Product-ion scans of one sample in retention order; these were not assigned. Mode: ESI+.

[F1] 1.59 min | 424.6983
120.0813 100
255.1443 26
343.2076 14
191.1159 13
359.1222 8
175.1189 7
272.1720 7
288.0799 7
140.0805 7
121.0853 7
244.0923 5
127.0464 5
219.1124 4
230.1498 4
344.2048 4
203.0658 4
158.0912 4
70.0676 4

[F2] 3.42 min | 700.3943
213.1240 100
337.1873 36
169.0971 22
505.2776 15
266.1488 13
214.1255 13
141.1039 13
338.1898 10
309.1950 9
116.0720 7
673.3683 7
240.1331 6
607.3528 5
439.2665 4

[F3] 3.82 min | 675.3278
120.0815 100
203.1023 77
191.1179 28
219.1120 21
350.1707 12
121.0840 11
245.1243 8
204.1076 7
308.1716 7
70.0681 7
675.3284 6
244.0948 5
528.2703 5
407.2368 5
212.1395 5
500.7466 5
351.1718 5
391.1612 4
217.1345 4

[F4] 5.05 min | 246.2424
246.2415 100
228.2343 18
106.0875 17
88.0770 8
202.2167 7
102.0929 6
70.0665 4

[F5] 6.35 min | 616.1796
616.1766 100
557.1655 25
540.0069 22
558.0183 8
558.1696 7
614.1852 7
477.9879 6
393.9705 5
555.1646 5
455.9839 4
413.9819 4
415.9726 3
475.9952 3
331.9543 3

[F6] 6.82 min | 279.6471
184.0738 100
104.1073 36
198.9672 30
180.9614 27
216.9772 27
124.9998 26
131.0011 20
172.9530 19
162.9471 19
86.0983 17
136.9319 17
190.9642 16
154.9397 15
149.0162 13
112.9933 13
139.0317 13
228.9811 12
95.0882 11
81.0712 11
133.0651 11
192.9553 10
163.0139 9
210.9679 8
118.9205 8
158.0385 6
185.0765 6
240.1019 6
148.0395 5

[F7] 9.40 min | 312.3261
312.3260 100
88.0770 10

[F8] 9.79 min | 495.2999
495.2998 100
494.5663 79
495.5673 27

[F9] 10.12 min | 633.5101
633.5073 100
355.2867 12
439.3687 7
377.2707 7
467.4087 5
411.3500 4
517.4225 4
383.3113 4
495.4380 4

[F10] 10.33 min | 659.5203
659.5198 100
355.2798 13
313.2772 7
377.2658 7
411.3444 7
496.4453 7
383.3143 6
465.3982 6

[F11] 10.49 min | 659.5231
659.5212 100
355.2859 8
521.4609 7
183.1750 4
99.0805 3
383.3134 3
459.3447 3
411.3462 3
403.2785 3
313.2700 3

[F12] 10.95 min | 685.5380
685.5364 100
683.4269 7
575.5049 7
383.3136 6
409.3302 5
429.2936 5
597.4839 4
431.3113 3
381.2983 3
355.2843 3
403.2812 3
137.1357 2

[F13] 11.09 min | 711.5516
711.5534 100
407.3181 12
409.3330 11
184.0742 10
601.5214 10
408.3161 8
602.5160 6
95.0863 5
429.2948 5

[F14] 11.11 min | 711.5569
711.5568 100
409.3304 12
407.3163 11
601.5146 7
602.5203 6
429.3010 6
431.3124 5

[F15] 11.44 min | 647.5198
647.5195 100
645.5426 11
405.2872 7
391.2794 7
369.2967 6
537.4633 6
537.4987 5
95.0833 4

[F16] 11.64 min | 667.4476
667.4487 100
649.4176 7
622.0079 6
533.3348 6
651.4364 6

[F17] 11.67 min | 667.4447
667.4496 100
651.7606 7
651.4277 5

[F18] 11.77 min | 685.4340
685.4362 100
683.4429 2

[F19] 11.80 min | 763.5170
101.0718 100
761.6249 43
760.6074 8
102.0756 6
647.5120 5

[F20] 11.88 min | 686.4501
686.4498 100
670.7811 7
475.2942 6
683.4319 5
423.2623 4
533.3284 4
591.3622 4

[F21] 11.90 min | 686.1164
686.1152 100
671.1195 9
475.2867 6
670.7760 6
592.3744 6
135.0021 5
597.4069 5
533.3268 5

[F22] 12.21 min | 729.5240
661.5394 100
662.5432 54
663.5417 15
184.0751 6
467.3999 5
727.4682 5
383.3136 5
685.4239 4
727.9777 4

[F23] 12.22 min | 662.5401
662.5387 100
411.3435 15
433.3239 12
127.1115 9
383.3166 8
405.2972 8
523.4688 8
495.4417 7
439.3781 7
434.3301 6
384.3320 6
489.3834 6

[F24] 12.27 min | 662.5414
662.5425 100
523.4731 24
405.3025 20
383.3184 18
411.3471 16
495.4434 10
384.3150 9
524.4727 9
433.3321 7
545.4529 7
461.3570 7

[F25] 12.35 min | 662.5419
662.5403 100
383.3169 43
523.4773 31
384.3203 15
545.4526 14
411.3474 14
546.4597 13
433.3319 11

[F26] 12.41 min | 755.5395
687.5528 100
688.5631 34
689.5609 10
571.4557 4

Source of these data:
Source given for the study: food metagenome
Instrument: maXis
Study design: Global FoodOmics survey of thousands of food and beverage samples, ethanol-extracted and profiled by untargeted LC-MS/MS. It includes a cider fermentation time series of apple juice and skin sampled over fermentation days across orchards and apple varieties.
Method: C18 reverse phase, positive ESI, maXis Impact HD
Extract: ethanol-water
Material: food
Data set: GFOP - Food - Plate1-26;28
Tags: Food, Global FoodOmics, GFOP, Beverage
